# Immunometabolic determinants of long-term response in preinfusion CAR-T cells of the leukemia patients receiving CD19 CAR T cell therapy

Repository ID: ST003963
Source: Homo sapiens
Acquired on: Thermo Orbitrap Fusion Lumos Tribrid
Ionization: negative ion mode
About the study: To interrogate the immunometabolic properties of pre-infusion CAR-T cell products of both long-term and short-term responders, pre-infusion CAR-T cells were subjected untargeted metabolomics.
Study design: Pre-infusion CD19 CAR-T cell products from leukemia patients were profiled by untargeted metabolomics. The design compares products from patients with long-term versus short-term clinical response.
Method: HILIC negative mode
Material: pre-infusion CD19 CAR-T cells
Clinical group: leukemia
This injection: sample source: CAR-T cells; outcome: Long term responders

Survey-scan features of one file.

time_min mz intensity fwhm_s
12.39 179.0349 2.9e4 42
12.42 112.9897 3.3e4 6
12.43 202.4741 3.6e4 23
12.43 255.8221 2.8e4 36
12.43 202.0550 4.3e4 7
12.48 112.9992 2.5e5 22
12.48 179.0382 1.3e5 34
12.49 202.0485 3.0e4 5
12.55 202.0888 1.5e5 8
12.57 202.0900 1.7e5 5
12.57 112.9892 4.4e4 3
12.59 257.8191 2.8e4 53
12.65 91.0302 1.3e5 37
12.65 202.0573 6.3e4 8
12.65 112.9895 4.8e4 4
12.68 112.9992 2.3e5 5
12.74 202.0612 1.2e5 15
12.78 88.0041 2.1e5 34
12.84 202.0899 1.9e5 8
12.85 202.0887 1.7e5 7
12.89 201.6832 3.9e4 14
12.92 116.9343 2.7e4 12
12.99 129.0194 1.6e5 122
12.99 202.4732 4.6e4 11
13.00 116.9343 3.1e4 3
13.01 136.8917 3.1e4 66
13.03 202.0553 3.4e4 5
13.04 112.9992 2.2e5 8
13.05 202.0898 2.2e5 14
13.10 116.9343 3.7e4 6
13.15 169.8340 3.5e4 67
13.15 296.9813 2.7e4 14
13.16 202.4763 3.2e4 10
13.16 201.3522 2.8e4 23
13.18 112.9992 2.4e5 27
13.18 202.4734 4.2e4 15
13.20 116.9342 3.2e4 7
13.20 202.0259 2.7e4 4
13.21 201.6859 4.3e4 21
13.26 201.6826 4.2e4 8
